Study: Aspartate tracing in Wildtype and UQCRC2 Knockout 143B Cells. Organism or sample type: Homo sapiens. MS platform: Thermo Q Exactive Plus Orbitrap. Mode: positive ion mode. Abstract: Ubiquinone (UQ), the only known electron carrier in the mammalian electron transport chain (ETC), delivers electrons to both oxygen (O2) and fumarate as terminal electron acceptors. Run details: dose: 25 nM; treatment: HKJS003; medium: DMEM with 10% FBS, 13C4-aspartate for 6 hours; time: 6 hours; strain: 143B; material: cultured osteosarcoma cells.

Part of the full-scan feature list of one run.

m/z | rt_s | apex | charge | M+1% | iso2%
171.113 | 185 | 1.5e6 | - | - | -
74.097 | 186 | 6.2e6 | - | - | -
185.110 | 186 | 5.5e5 | - | - | -
157.079 | 186 | 5.4e5 | - | - | -
79.023 | 188 | 1.5e6 | - | - | -
167.093 | 188 | 1.2e6 | 1 | 8 | -
79.024 | 189 | 3.9e5 | - | - | -
171.149 | 191 | 7.6e6 | - | - | -
80.025 | 191 | 1.0e6 | - | - | -
246.170 | 191 | 2.8e5 | - | - | -
80.025 | 195 | 8.1e5 | - | - | -
171.149 | 199 | 7.5e6 | - | - | -
88.076 | 199 | 6.8e6 | - | - | -
98.984 | 199 | 1.6e6 | - | - | -
86.097 | 199 | 9.9e5 | - | - | -
148.042 | 201 | 4.1e5 | - | - | -
79.022 | 205 | 2.1e7 | - | - | -
88.076 | 216 | 6.6e6 | - | - | -
171.149 | 220 | 7.6e6 | - | - | -
79.022 | 221 | 1.2e7 | - | - | -
170.081 | 229 | 1.7e7 | 1 | 8 | 1
152.070 | 229 | 4.2e6 | 1 | 9 | -
134.060 | 229 | 1.0e6 | 1 | 9 | -
121.040 | 229 | 5.0e5 | 1 | 9 | -
157.079 | 229 | 4.2e5 | - | - | -
139.050 | 230 | 2.9e5 | - | - | -
171.113 | 232 | 1.5e6 | - | - | -
232.154 | 233 | 4.3e6 | 1 | 13 | 1
114.091 | 234 | 7.3e5 | - | - | -
150.112 | 236 | 3.2e5 | - | - | -
150.055 | 237 | 2.8e5 | - | - | -
124.039 | 237 | 2.8e5 | - | - | -
271.074 | 239 | 9.9e5 | 1 | 11 | 5
123.055 | 245 | 2.5e6 | - | - | -
149.023 | 245 | 1.2e6 | - | - | -
88.076 | 246 | 6.5e6 | - | - | -
171.113 | 246 | 1.7e6 | - | - | -
268.103 | 249 | 4.3e5 | 1 | 12 | -
98.984 | 250 | 1.6e6 | - | - | -
171.149 | 252 | 7.6e6 | - | - | -
222.115 | 256 | 4.9e5 | - | - | -
118.086 | 258 | 1.2e6 | - | - | -
90.055 | 258 | 4.0e5 | - | - | -
215.154 | 259 | 3.8e6 | 1 | 15 | -
243.185 | 259 | 9.4e5 | - | - | -
183.185 | 259 | 6.5e5 | - | - | -
157.079 | 259 | 4.9e5 | - | - | -
185.110 | 259 | 4.7e5 | - | - | -
229.169 | 259 | 3.5e5 | - | - | -
151.096 | 264 | 4.4e5 | - | - | -
171.149 | 265 | 7.8e6 | - | - | -
88.076 | 265 | 6.8e6 | - | - | -
118.086 | 265 | 1.3e6 | - | - | -
155.154 | 266 | 2.3e6 | - | - | -
114.066 | 266 | 5.1e5 | - | - | -
183.185 | 266 | 4.5e5 | - | - | -
185.110 | 266 | 3.7e5 | - | - | -
215.154 | 268 | 2.3e6 | 1 | 13 | -
243.185 | 268 | 6.1e5 | - | - | -
74.097 | 269 | 5.8e6 | - | - | -
157.079 | 269 | 3.6e5 | - | - | -
246.114 | 269 | 2.9e5 | - | - | -
220.128 | 271 | 6.2e5 | - | - | -
136.062 | 271 | 5.4e5 | - | - | -
258.169 | 271 | 3.0e5 | - | - | -
220.103 | 271 | 2.9e5 | - | - | -
151.096 | 272 | 4.6e5 | - | - | -
185.100 | 272 | 2.9e5 | - | - | -
220.118 | 274 | 1.0e8 | 1 | 10 | -
221.115 | 274 | 4.4e5 | - | - | -
115.087 | 274 | 3.5e5 | - | - | -
242.099 | 277 | 8.4e6 | 1 | 10 | 1
202.107 | 277 | 5.7e6 | 1 | 10 | -
184.097 | 277 | 2.7e6 | - | - | -
100.112 | 277 | 1.6e6 | - | - | -
218.138 | 278 | 1.6e6 | 1 | 12 | 11
118.087 | 278 | 1.3e6 | - | - | -
121.084 | 278 | 1.1e6 | - | - | -
222.121 | 278 | 9.5e5 | - | - | -
130.159 | 279 | 1.7e6 | - | - | -
90.055 | 279 | 9.9e5 | - | - | -
220.129 | 279 | 6.5e5 | - | - | -
171.149 | 281 | 8.0e6 | - | - | -
118.065 | 281 | 1.2e6 | - | - | -
258.073 | 281 | 7.3e5 | 1 | 12 | 7
120.081 | 282 | 3.2e7 | - | - | -
114.066 | 282 | 1.2e7 | 1 | 4 | -
167.089 | 282 | 2.6e6 | - | - | -
98.984 | 282 | 1.6e6 | - | - | -
119.086 | 282 | 3.8e5 | - | - | -
198.087 | 282 | 3.0e5 | - | - | -
120.076 | 285 | 3.4e5 | - | - | -
74.097 | 288 | 5.6e6 | - | - | -
120.081 | 290 | 5.5e7 | 1 | 9 | -
166.086 | 290 | 4.5e7 | 1 | 10 | -
103.054 | 290 | 4.5e6 | 1 | 9 | -
118.065 | 290 | 2.4e6 | 1 | 9 | 4
91.055 | 290 | 6.7e5 | 1 | 8 | -
131.049 | 290 | 6.6e5 | 1 | 12 | -
123.055 | 291 | 2.5e6 | - | - | -
149.060 | 291 | 7.9e5 | 1 | 11 | -
107.049 | 291 | 3.8e5 | - | - | -
171.113 | 292 | 2.2e6 | - | - | -
215.154 | 292 | 1.8e6 | 1 | 18 | -
171.149 | 294 | 7.7e6 | - | - | -
144.982 | 294 | 2.1e6 | - | - | -
210.050 | 294 | 3.2e5 | - | - | -
88.076 | 295 | 7.2e6 | - | - | -
86.060 | 295 | 3.6e5 | - | - | -
105.066 | 300 | 7.3e5 | - | - | -
243.185 | 300 | 4.9e5 | - | - | -
95.061 | 300 | 3.9e5 | 1 | 8 | -
183.185 | 300 | 3.3e5 | - | - | -
276.195 | 300 | 3.2e5 | - | - | -
129.102 | 300 | 2.8e5 | - | - | -
119.086 | 301 | 3.7e5 | - | - | -
171.149 | 304 | 7.6e6 | - | - | -
114.091 | 304 | 6.5e5 | - | - | -
86.097 | 305 | 2.2e6 | - | - | -
113.107 | 305 | 1.2e6 | - | - | -
88.076 | 307 | 7.3e6 | - | - | -
112.051 | 310 | 4.2e5 | - | - | -
445.164 | 310 | 3.6e5 | - | - | -
118.086 | 311 | 1.4e6 | - | - | -
74.097 | 313 | 5.4e6 | - | - | -
86.097 | 314 | 1.2e7 | - | - | -
133.105 | 314 | 2.0e6 | - | - | -
98.984 | 314 | 1.5e6 | - | - | -
214.090 | 316 | 1.4e6 | - | - | -
157.079 | 317 | 3.0e5 | - | - | -
215.154 | 319 | 2.8e6 | 1 | 16 | -
243.185 | 319 | 7.0e5 | - | - | -
183.185 | 319 | 4.1e5 | - | - | -
212.095 | 320 | 3.1e7 | 1 | 7 | -
171.113 | 320 | 2.4e6 | - | - | -
132.097 | 320 | 3.1e5 | - | - | -
131.086 | 321 | 6.5e5 | - | - | -
271.143 | 324 | 5.0e5 | - | - | -
183.185 | 326 | 3.3e5 | - | - | -
171.149 | 327 | 7.5e6 | - | - | -
100.112 | 327 | 1.4e6 | - | - | -
204.123 | 329 | 1.8e7 | 1 | 11 | 1
162.076 | 329 | 6.5e5 | 1 | 7 | -
74.097 | 330 | 6.1e6 | - | - | -
150.058 | 334 | 8.1e5 | - | - | -
100.112 | 336 | 1.5e6 | - | - | -
104.107 | 337 | 5.3e5 | - | - | -
157.079 | 337 | 4.9e5 | - | - | -
130.086 | 337 | 2.8e5 | - | - | -
132.102 | 339 | 4.1e7 | 1 | 7 | -
74.097 | 339 | 5.7e6 | - | - | -
219.097 | 339 | 2.1e6 | 1 | 10 | -
130.050 | 339 | 6.8e5 | - | - | -
241.079 | 339 | 6.2e5 | 1 | 12 | -
88.022 | 339 | 6.1e5 | - | - | -
184.060 | 339 | 3.8e5 | - | - | -
86.097 | 340 | 3.0e7 | 1 | 6 | -
239.106 | 342 | 1.3e6 | 1 | 10 | 5
132.107 | 342 | 2.9e5 | - | - | -
150.058 | 343 | 1.5e7 | - | - | -
104.053 | 343 | 2.0e6 | - | - | -
118.086 | 345 | 3.5e7 | 1 | 0 | -
119.090 | 345 | 2.0e6 | 1 | 2 | -
98.984 | 345 | 1.4e6 | - | - | -
150.058 | 350 | 2.0e7 | 1 | 6 | 4
133.032 | 350 | 8.0e6 | 1 | 5 | 5
88.076 | 350 | 7.2e6 | - | - | -
104.053 | 350 | 2.7e6 | 1 | 5 | 5
102.055 | 350 | 4.4e5 | - | - | -
87.027 | 350 | 2.9e5 | - | - | -
130.050 | 352 | 9.0e5 | - | - | -
146.060 | 352 | 7.6e5 | - | - | -
159.092 | 352 | 3.3e5 | - | - | -
118.065 | 353 | 5.4e5 | 1 | 11 | -
188.070 | 355 | 1.1e7 | 1 | 11 | 1
205.097 | 355 | 4.7e6 | 1 | 13 | -
98.984 | 355 | 1.4e6 | - | - | -
144.081 | 355 | 3.4e5 | 1 | 15 | -
95.061 | 356 | 3.9e5 | - | - | -
74.097 | 358 | 6.6e6 | - | - | -
130.159 | 358 | 2.7e6 | - | - | -
171.113 | 358 | 1.9e6 | - | - | -
189.087 | 358 | 9.4e5 | 1 | 8 | -
88.076 | 359 | 7.3e6 | - | - | -
139.050 | 359 | 5.6e5 | - | - | -
98.984 | 362 | 1.4e6 | - | - | -
119.086 | 365 | 4.1e5 | - | - | -
88.076 | 366 | 7.1e6 | - | - | -
123.055 | 366 | 2.8e6 | - | - | -
157.079 | 366 | 3.0e5 | - | - | -
132.102 | 372 | 1.1e6 | - | - | -
123.040 | 372 | 4.7e5 | - | - | -
139.050 | 374 | 6.7e6 | 1 | 7 | -
121.040 | 374 | 3.9e5 | 1 | 7 | -
104.071 | 375 | 6.4e5 | - | - | -
74.097 | 377 | 6.8e6 | - | - | -
98.984 | 377 | 1.5e6 | - | - | -
86.097 | 377 | 9.0e5 | - | - | -
104.107 | 377 | 6.3e5 | - | - | -
119.086 | 377 | 4.0e5 | - | - | -
203.139 | 377 | 3.2e5 | 1 | 9 | -
88.022 | 378 | 6.0e5 | - | - | -
157.079 | 379 | 3.2e5 | - | - | -
72.081 | 381 | 2.8e6 | - | - | -
215.154 | 381 | 1.5e6 | - | - | -
132.102 | 381 | 8.7e5 | - | - | -
243.185 | 381 | 4.7e5 | 1 | 18 | -
183.185 | 381 | 3.0e5 | - | - | -
187.107 | 382 | 3.1e5 | 1 | 12 | -
129.102 | 385 | 9.7e5 | 1 | 6 | -
113.107 | 390 | 4.3e6 | 1 | 6 | -
98.984 | 390 | 1.3e6 | - | - | -
132.102 | 390 | 8.0e5 | - | - | -
72.081 | 393 | 1.3e7 | 1 | 6 | -
118.086 | 394 | 2.2e7 | 1 | 6 | -
149.023 | 394 | 1.4e6 | - | - | -
130.086 | 394 | 3.8e5 | 1 | 9 | -
72.081 | 395 | 1.4e7 | 1 | 4 | -
224.128 | 395 | 4.0e5 | 1 | 18 | -
86.097 | 397 | 8.5e5 | - | - | -
72.081 | 398 | 1.4e7 | 1 | 4 | -
74.097 | 398 | 6.4e6 | - | - | -
171.113 | 400 | 1.6e6 | - | - | -
98.984 | 400 | 1.3e6 | - | - | -
70.066 | 400 | 4.1e5 | - | - | -
79.022 | 404 | 1.2e6 | - | - | -
90.092 | 404 | 1.1e6 | 1 | 5 | -
119.086 | 404 | 3.8e5 | - | - | -
119.081 | 406 | 4.7e5 | - | - | -
74.097 | 407 | 7.0e6 | - | - | -
215.154 | 407 | 8.9e5 | - | - | -
88.022 | 407 | 5.8e5 | - | - | -
136.076 | 409 | 1.2e6 | - | - | -
119.049 | 410 | 4.3e5 | - | - | -
116.071 | 411 | 3.5e7 | 1 | 6 | -
74.097 | 411 | 7.1e6 | - | - | -
70.066 | 411 | 2.5e6 | 1 | 8 | 4
189.123 | 411 | 3.0e5 | - | - | -
119.081 | 413 | 6.7e5 | - | - | -
89.079 | 413 | 3.7e5 | - | - | -
171.149 | 414 | 7.8e6 | - | - | -
74.097 | 414 | 7.6e6 | - | - | -
118.086 | 416 | 2.0e6 | 1 | 6 | -
170.092 | 416 | 1.5e6 | 1 | 9 | -
79.022 | 416 | 1.2e6 | - | - | -
122.081 | 416 | 9.3e5 | - | - | -
118.065 | 416 | 6.5e5 | 1 | 13 | -
132.102 | 416 | 6.1e5 | - | - | -
171.113 | 417 | 1.5e6 | - | - | -
119.086 | 419 | 4.3e5 | - | - | -
182.081 | 422 | 1.6e7 | 1 | 10 | 1
136.076 | 422 | 7.8e6 | 1 | 9 | -
165.054 | 422 | 5.7e6 | 1 | 10 | -
123.044 | 422 | 3.0e6 | 1 | 7 | -
118.065 | 422 | 7.7e5 | 1 | 11 | -
88.076 | 423 | 7.6e6 | 1 | 5 | -
119.049 | 423 | 2.1e6 | - | - | -
250.051 | 423 | 2.0e6 | - | - | -
147.044 | 423 | 1.8e6 | 1 | 10 | -
91.055 | 423 | 1.6e6 | 1 | 9 | -
95.049 | 423 | 7.2e5 | 1 | 5 | -
226.045 | 423 | 5.3e5 | 1 | 9 | -
112.112 | 423 | 3.3e5 | - | - | -
234.077 | 424 | 2.9e6 | - | - | -
104.071 | 424 | 7.6e5 | 1 | 6 | -
128.071 | 424 | 6.5e5 | 1 | 6 | -
74.097 | 426 | 7.6e6 | - | - | -
122.081 | 426 | 2.5e6 | 1 | 6 | 9
98.984 | 426 | 1.4e6 | - | - | -
215.154 | 427 | 1.1e6 | 1 | 14 | -
243.185 | 427 | 2.8e5 | - | - | -
144.982 | 429 | 9.7e5 | - | - | -
162.112 | 430 | 1.5e7 | 1 | 8 | -
160.133 | 430 | 4.5e5 | 1 | 12 | -
146.117 | 432 | 2.3e6 | 1 | 8 | -
100.112 | 435 | 1.7e6 | - | - | -
198.089 | 436 | 6.1e5 | 1 | 7 | -
144.102 | 436 | 2.8e5 | - | - | -
98.984 | 438 | 1.4e6 | - | - | -
175.108 | 438 | 4.8e5 | 1 | 10 | -
173.092 | 440 | 7.2e5 | 1 | 7 | -
166.053 | 442 | 9.5e5 | 1 | 7 | 5
88.076 | 443 | 7.7e6 | - | - | -
112.112 | 443 | 3.6e5 | - | - | -
98.984 | 451 | 1.5e6 | - | - | -
158.154 | 452 | 5.5e5 | 1 | 10 | -
247.057 | 454 | 3.9e5 | - | - | -
277.089 | 454 | 3.2e5 | - | - | -
119.086 | 456 | 3.7e5 | - | - | -
74.097 | 458 | 7.5e6 | - | - | -
146.165 | 458 | 1.7e6 | 1 | 9 | -
129.139 | 458 | 3.6e5 | 1 | 10 | -
205.068 | 461 | 8.2e5 | 1 | 6 | -
123.040 | 462 | 7.3e5 | 1 | 11 | 15
88.076 | 465 | 8.0e6 | - | - | -
275.134 | 465 | 3.1e5 | - | - | -
74.097 | 467 | 8.0e6 | - | - | -
130.050 | 467 | 3.8e5 | - | - | -
106.086 | 468 | 6.4e5 | - | - | -
119.086 | 470 | 4.5e5 | - | - | -
349.117 | 470 | 2.9e5 | - | - | -
491.179 | 471 | 3.5e5 | - | - | -
296.066 | 472 | 1.6e6 | - | - | -
132.076 | 472 | 3.2e5 | - | - | -
280.091 | 474 | 4.6e6 | 1 | 10 | -
537.194 | 474 | 1.3e6 | 1 | 23 | -
526.698 | 474 | 3.4e5 | - | - | -
440.060 | 474 | 3.2e5 | - | - | -
362.083 | 475 | 2.1e6 | 1 | 12 | -
98.984 | 475 | 1.7e6 | - | - | -
269.094 | 475 | 8.6e5 | - | - | -
336.087 | 477 | 5.5e6 | 1 | 9 | -
469.197 | 477 | 1.2e6 | 1 | 21 | -
283.109 | 477 | 4.0e5 | - | - | -
515.212 | 478 | 8.2e6 | 1 | 19 | 5
284.106 | 478 | 1.6e6 | - | - | -
262.102 | 478 | 1.0e6 | 2 | 26 | -
361.086 | 478 | 6.4e5 | - | - | -
397.645 | 478 | 4.4e5 | 2 | 46 | -
526.197 | 478 | 4.3e5 | 1 | 32 | -
258.110 | 480 | 6.1e8 | 1 | 9 | 1
104.107 | 480 | 2.3e7 | 1 | 6 | -
184.073 | 480 | 5.5e6 | 1 | 5 | -
125.000 | 480 | 1.8e6 | - | - | -
215.154 | 480 | 1.7e6 | - | - | -
132.065 | 480 | 7.8e5 | - | - | -
86.097 | 480 | 7.6e5 | - | - | -
251.123 | 480 | 3.9e5 | - | - | -
185.110 | 480 | 3.7e5 | - | - | -
259.107 | 481 | 1.8e6 | - | - | -
240.099 | 481 | 4.8e5 | - | - | -
156.077 | 483 | 2.6e6 | - | - | -
405.209 | 483 | 3.4e5 | - | - | -
523.198 | 483 | 3.1e5 | - | - | -
499.056 | 483 | 2.8e5 | - | - | -
132.077 | 484 | 5.8e7 | - | - | -
120.066 | 484 | 2.1e7 | 1 | 5 | 1
98.984 | 484 | 1.6e6 | - | - | -
258.091 | 484 | 1.5e6 | - | - | -
399.136 | 484 | 3.1e5 | - | - | -
74.061 | 485 | 6.0e6 | 1 | 4 | -
102.055 | 485 | 5.7e6 | 1 | 6 | -
170.057 | 485 | 5.1e6 | - | - | -
258.076 | 485 | 3.7e5 | - | - | -
147.076 | 487 | 9.7e5 | - | - | -
133.074 | 487 | 7.6e5 | - | - | -
132.072 | 487 | 5.9e5 | - | - | -
713.066 | 487 | 2.9e5 | - | - | -
132.077 | 490 | 7.7e7 | 1 | 0 | -
133.080 | 490 | 3.5e6 | 1 | 3 | -
84.045 | 490 | 2.3e6 | - | - | -
72.081 | 490 | 9.4e5 | - | - | -
332.561 | 490 | 8.3e5 | 2 | 22 | -
86.060 | 490 | 8.0e5 | - | - | -
114.066 | 490 | 6.7e5 | - | - | -
686.097 | 490 | 4.1e5 | 1 | 37 | -
170.057 | 491 | 1.0e7 | 1 | 5 | -
90.055 | 491 | 4.0e6 | 1 | 3 | -
123.055 | 491 | 3.3e6 | - | - | -
110.071 | 491 | 2.9e6 | 1 | 5 | -
348.070 | 491 | 9.8e5 | 1 | 11 | -
309.128 | 491 | 7.8e5 | - | - | -
171.149 | 493 | 6.8e6 | - | - | -
156.077 | 493 | 6.7e6 | 1 | 8 | -
664.115 | 493 | 4.1e6 | 1 | 25 | 8
101.071 | 493 | 1.2e6 | - | - | -
542.068 | 493 | 3.6e5 | - | - | -
147.076 | 494 | 1.3e8 | 1 | 6 | -
248.035 | 494 | 4.8e5 | - | - | -
230.095 | 494 | 3.1e5 | - | - | -
84.045 | 495 | 2.7e7 | 1 | 4 | -
129.066 | 495 | 2.3e6 | 1 | 7 | -
169.058 | 495 | 2.0e6 | - | - | -
215.154 | 495 | 1.6e6 | - | - | -
83.061 | 495 | 6.7e5 | - | - | -
343.164 | 495 | 3.8e5 | - | - | -
130.050 | 497 | 1.9e8 | 1 | 4 | -
171.149 | 497 | 7.2e6 | - | - | -
148.073 | 497 | 1.4e6 | - | - | -
147.088 | 497 | 3.0e5 | - | - | -
191.040 | 497 | 2.9e5 | - | - | -
151.047 | 498 | 8.2e5 | - | - | -
185.032 | 498 | 4.7e5 | - | - | -
315.114 | 500 | 7.9e5 | 1 | 20 | 14
130.042 | 500 | 6.0e5 | - | - | -
250.050 | 500 | 5.3e5 | - | - | -
152.031 | 500 | 5.0e5 | - | - | -
147.017 | 500 | 2.8e5 | - | - | -
169.058 | 501 | 3.2e6 | 1 | 7 | -
131.047 | 501 | 9.2e5 | 1 | 10 | -
130.040 | 501 | 3.8e5 | - | - | -
349.064 | 501 | 3.8e5 | - | - | -
84.045 | 503 | 5.6e7 | 1 | 5 | -
110.071 | 503 | 2.5e6 | - | - | -
148.073 | 503 | 2.1e6 | - | - | -
171.076 | 503 | 1.2e6 | 1 | 9 | -
85.029 | 503 | 4.8e5 | - | - | -
79.042 | 503 | 4.1e5 | - | - | -
358.163 | 503 | 3.1e5 | - | - | -
147.076 | 504 | 2.6e8 | 1 | 0 | 1
